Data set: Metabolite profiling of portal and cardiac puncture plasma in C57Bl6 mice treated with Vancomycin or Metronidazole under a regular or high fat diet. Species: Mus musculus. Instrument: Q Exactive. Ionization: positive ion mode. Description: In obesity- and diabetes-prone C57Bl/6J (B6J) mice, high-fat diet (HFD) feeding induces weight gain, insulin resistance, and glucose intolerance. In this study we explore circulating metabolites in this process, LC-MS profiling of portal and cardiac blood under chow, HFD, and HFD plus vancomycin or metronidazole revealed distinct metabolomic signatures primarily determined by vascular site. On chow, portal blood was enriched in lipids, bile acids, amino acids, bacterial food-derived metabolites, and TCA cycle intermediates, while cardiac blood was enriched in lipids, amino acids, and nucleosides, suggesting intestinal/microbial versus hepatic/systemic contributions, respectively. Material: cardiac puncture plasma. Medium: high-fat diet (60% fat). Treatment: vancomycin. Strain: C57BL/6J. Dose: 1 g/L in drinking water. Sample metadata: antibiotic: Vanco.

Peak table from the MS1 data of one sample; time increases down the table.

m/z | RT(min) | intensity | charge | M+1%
261.129 | 7.46 | 3.1e5 | - | -
343.067 | 7.46 | 2.2e5 | - | -
299.104 | 7.47 | 7.4e5 | - | -
168.037 | 7.47 | 1.8e5 | - | -
321.085 | 7.48 | 2.6e5 | - | -
104.106 | 7.48 | 1.7e6 | - | -
173.077 | 7.49 | 7.6e5 | - | -
118.085 | 7.49 | 6.6e5 | - | -
217.103 | 7.49 | 6.0e5 | 1 | 19
164.067 | 7.49 | 2.4e5 | - | -
780.543 | 7.49 | 2.3e5 | 1 | 54
118.122 | 7.49 | 3.5e5 | - | -
162.049 | 7.49 | 1.7e6 | - | -
145.108 | 7.49 | 1.4e6 | 1 | 9
72.080 | 7.49 | 5.5e5 | - | -
628.426 | 7.49 | 1.9e5 | 1 | 37
126.136 | 7.50 | 2.4e5 | - | -
75.099 | 7.50 | 7.3e5 | - | -
143.153 | 7.50 | 3.5e5 | - | -
222.078 | 7.50 | 1.9e5 | - | -
423.734 | 7.51 | 2.2e5 | 2 | 44
80.130 | 7.52 | 4.6e5 | - | -
379.246 | 7.52 | 3.2e5 | 2 | 40
569.971 | 7.52 | 1.7e5 | - | -
366.009 | 7.52 | 5.6e5 | 1 | 9
433.997 | 7.52 | 5.5e5 | 1 | 11
142.085 | 7.52 | 4.8e5 | 1 | 11
501.984 | 7.52 | 4.8e5 | 1 | 11
283.124 | 7.52 | 1.9e5 | - | -
787.660 | 7.52 | 1.8e5 | - | -
141.065 | 7.53 | 1.9e6 | - | -
230.036 | 7.53 | 1.6e6 | 1 | 7
222.147 | 7.53 | 4.1e5 | 1 | 18
573.056 | 7.53 | 2.3e5 | - | -
100.075 | 7.53 | 1.8e5 | - | -
369.095 | 7.54 | 1.5e6 | 1 | 12
421.256 | 7.54 | 1.1e6 | 2 | 41
580.429 | 7.54 | 1.0e6 | 1 | 37
261.142 | 7.54 | 6.0e5 | 1 | 12
437.083 | 7.54 | 2.6e5 | 1 | 21
505.070 | 7.54 | 2.3e5 | 1 | 17
703.568 | 7.54 | 2.0e5 | 1 | 49
602.411 | 7.54 | 5.8e5 | 1 | 37
174.123 | 7.54 | 5.1e5 | - | -
440.169 | 7.54 | 3.8e5 | 1 | 18
760.576 | 7.54 | 1.9e5 | 1 | 34
782.561 | 7.54 | 1.8e5 | 1 | 51
301.109 | 7.55 | 1.2e6 | 1 | 13
758.562 | 7.55 | 4.1e5 | 1 | 48
123.054 | 7.55 | 3.6e5 | - | -
119.083 | 7.55 | 2.2e5 | - | -
572.366 | 7.55 | 6.1e5 | 1 | 33
309.159 | 7.55 | 5.4e5 | 1 | 12
448.219 | 7.55 | 2.7e5 | 1 | 23
178.023 | 7.55 | 2.1e5 | - | -
125.129 | 7.56 | 5.0e5 | - | -
550.384 | 7.56 | 4.1e5 | 1 | 43
238.086 | 7.56 | 4.1e5 | 1 | 7
786.593 | 7.56 | 3.9e5 | 1 | 54
594.348 | 7.56 | 2.3e5 | 1 | 43
306.073 | 7.56 | 6.3e5 | 1 | 10
377.146 | 7.56 | 5.5e5 | - | -
592.330 | 7.56 | 3.6e5 | - | -
81.017 | 7.57 | 3.2e5 | - | -
600.396 | 7.57 | 1.8e5 | 1 | 31
130.085 | 7.58 | 4.6e5 | - | -
578.414 | 7.58 | 3.5e5 | 1 | 32
119.089 | 7.58 | 2.4e6 | - | -
135.101 | 7.58 | 2.6e5 | - | -
729.376 | 7.58 | 1.9e5 | - | -
118.122 | 7.58 | 1.4e6 | 1 | 10
658.304 | 7.58 | 6.7e5 | 1 | 35
148.096 | 7.58 | 5.0e5 | - | -
167.153 | 7.58 | 2.4e5 | - | -
151.096 | 7.59 | 2.6e5 | - | -
402.169 | 7.59 | 8.2e5 | 1 | 16
591.321 | 7.60 | 1.5e6 | - | -
470.157 | 7.60 | 2.7e5 | 1 | 21
173.200 | 7.60 | 1.9e5 | - | -
380.187 | 7.60 | 2.7e6 | 1 | 14
132.101 | 7.61 | 1.3e6 | 1 | 7
260.184 | 7.62 | 1.2e6 | 1 | 16
195.002 | 7.62 | 2.6e5 | - | -
191.120 | 7.62 | 2.0e5 | - | -
216.983 | 7.62 | 1.9e5 | - | -
548.369 | 7.62 | 8.2e5 | 1 | 46
574.380 | 7.62 | 7.2e5 | 1 | 28
173.020 | 7.62 | 6.2e5 | - | -
195.122 | 7.62 | 4.6e5 | - | -
614.335 | 7.62 | 4.5e5 | 1 | 38
145.169 | 7.62 | 1.9e5 | - | -
239.147 | 7.62 | 1.8e5 | - | -
130.122 | 7.63 | 3.5e5 | - | -
139.122 | 7.63 | 2.3e5 | - | -
88.112 | 7.63 | 1.8e5 | - | -
634.304 | 7.64 | 5.9e5 | 1 | 34
146.979 | 7.64 | 2.6e5 | - | -
142.947 | 7.64 | 9.2e5 | - | -
164.929 | 7.64 | 6.2e5 | - | -
144.981 | 7.65 | 4.2e5 | - | -
162.075 | 7.65 | 2.7e6 | 1 | 7
144.065 | 7.65 | 2.8e5 | - | -
612.319 | 7.65 | 2.7e5 | 1 | 38
128.106 | 7.65 | 2.4e5 | - | -
396.161 | 7.65 | 1.8e5 | - | -
401.259 | 7.66 | 2.3e5 | 2 | 37
584.288 | 7.66 | 1.8e5 | 1 | 29
550.384 | 7.66 | 1.4e6 | 1 | 34
242.924 | 7.66 | 7.1e5 | - | -
245.074 | 7.66 | 5.6e5 | - | -
180.903 | 7.66 | 4.9e5 | - | -
572.366 | 7.66 | 3.4e5 | 1 | 43
650.278 | 7.66 | 2.9e5 | 1 | 46
590.354 | 7.66 | 2.6e5 | 1 | 31
248.890 | 7.66 | 1.8e5 | - | -
538.384 | 7.66 | 1.8e6 | 1 | 29
158.921 | 7.66 | 6.5e5 | - | -
628.294 | 7.66 | 3.4e5 | 1 | 21
174.937 | 7.66 | 2.8e5 | - | -
118.085 | 7.67 | 1.4e6 | - | -
196.877 | 7.67 | 8.8e5 | - | -
106.950 | 7.67 | 7.1e5 | - | -
264.863 | 7.67 | 1.9e5 | - | -
258.897 | 7.67 | 1.3e6 | 1 | 5
443.269 | 7.67 | 4.1e5 | 2 | 42
189.051 | 7.67 | 2.7e5 | - | -
233.077 | 7.68 | 4.0e5 | 1 | 13
342.858 | 7.68 | 3.6e5 | - | -
280.837 | 7.68 | 2.7e5 | - | -
510.352 | 7.68 | 2.6e5 | - | -
480.342 | 7.68 | 1.9e5 | - | -
174.895 | 7.68 | 1.6e6 | - | -
576.338 | 7.68 | 6.4e5 | 1 | 36
588.339 | 7.68 | 4.5e5 | 1 | 34
426.819 | 7.68 | 4.4e5 | - | -
644.269 | 7.68 | 4.2e5 | - | -
453.734 | 7.68 | 3.0e5 | 2 | 57
364.798 | 7.68 | 2.0e5 | - | -
277.103 | 7.68 | 1.8e5 | - | -
510.780 | 7.69 | 3.3e5 | - | -
176.893 | 7.69 | 2.4e5 | - | -
212.850 | 7.69 | 2.2e6 | - | -
192.909 | 7.69 | 4.3e5 | - | -
464.199 | 7.69 | 4.0e5 | 2 | 40
442.793 | 7.70 | 1.4e6 | 1 | 9
526.754 | 7.70 | 1.1e6 | - | -
296.811 | 7.70 | 4.9e5 | - | -
214.849 | 7.70 | 4.5e5 | - | -
380.771 | 7.70 | 3.9e5 | - | -
79.989 | 7.70 | 3.6e5 | - | -
612.711 | 7.70 | 2.4e5 | - | -
696.671 | 7.70 | 2.0e5 | - | -
374.806 | 7.70 | 2.1e6 | 1 | 5
607.295 | 7.70 | 2.0e6 | 1 | 27
358.832 | 7.70 | 1.5e6 | - | -
252.044 | 7.70 | 8.7e5 | - | -
294.841 | 7.70 | 7.8e5 | - | -
626.687 | 7.70 | 7.3e5 | 1 | 12
690.250 | 7.70 | 7.0e5 | - | -
528.753 | 7.70 | 4.5e5 | - | -
360.830 | 7.70 | 4.4e5 | - | -
610.713 | 7.70 | 4.3e5 | - | -
210.881 | 7.70 | 3.9e5 | - | -
778.633 | 7.70 | 2.9e5 | - | -
780.632 | 7.70 | 1.9e5 | - | -
542.728 | 7.71 | 2.7e6 | 1 | 7
126.920 | 7.71 | 4.2e5 | - | -
694.673 | 7.71 | 3.7e5 | - | -
712.646 | 7.71 | 3.4e5 | - | -
794.609 | 7.71 | 2.9e5 | - | -
796.606 | 7.71 | 1.9e5 | - | -
460.765 | 7.71 | 1.4e6 | 1 | 7
710.647 | 7.71 | 5.1e5 | - | -
166.950 | 7.71 | 2.2e5 | - | -
546.724 | 7.71 | 3.2e5 | - | -
691.254 | 7.71 | 2.6e5 | - | -
774.211 | 7.71 | 2.5e5 | 1 | 20
459.770 | 7.71 | 2.1e5 | - | -
124.928 | 7.72 | 2.7e5 | - | -
254.159 | 7.72 | 2.2e5 | - | -
570.342 | 7.72 | 5.3e5 | - | -
586.324 | 7.72 | 4.6e5 | - | -
561.292 | 7.72 | 4.3e5 | - | -
130.122 | 7.72 | 2.5e5 | - | -
642.252 | 7.73 | 2.3e6 | 1 | 30
730.243 | 7.73 | 2.0e6 | 1 | 35
726.212 | 7.73 | 6.9e5 | 1 | 30
122.929 | 7.73 | 2.6e5 | - | -
548.369 | 7.73 | 5.8e5 | 1 | 36
798.229 | 7.73 | 2.9e5 | - | -
71.808 | 7.73 | 1.8e5 | - | -
715.272 | 7.73 | 1.8e5 | - | -
86.096 | 7.74 | 1.7e6 | - | -
618.252 | 7.74 | 6.9e5 | 1 | 31
122.918 | 7.74 | 2.2e5 | - | -
710.238 | 7.74 | 2.0e5 | - | -
630.309 | 7.75 | 1.2e6 | 1 | 32
666.252 | 7.75 | 1.0e6 | 1 | 39
714.269 | 7.75 | 6.2e5 | - | -
363.897 | 7.75 | 5.3e5 | - | -
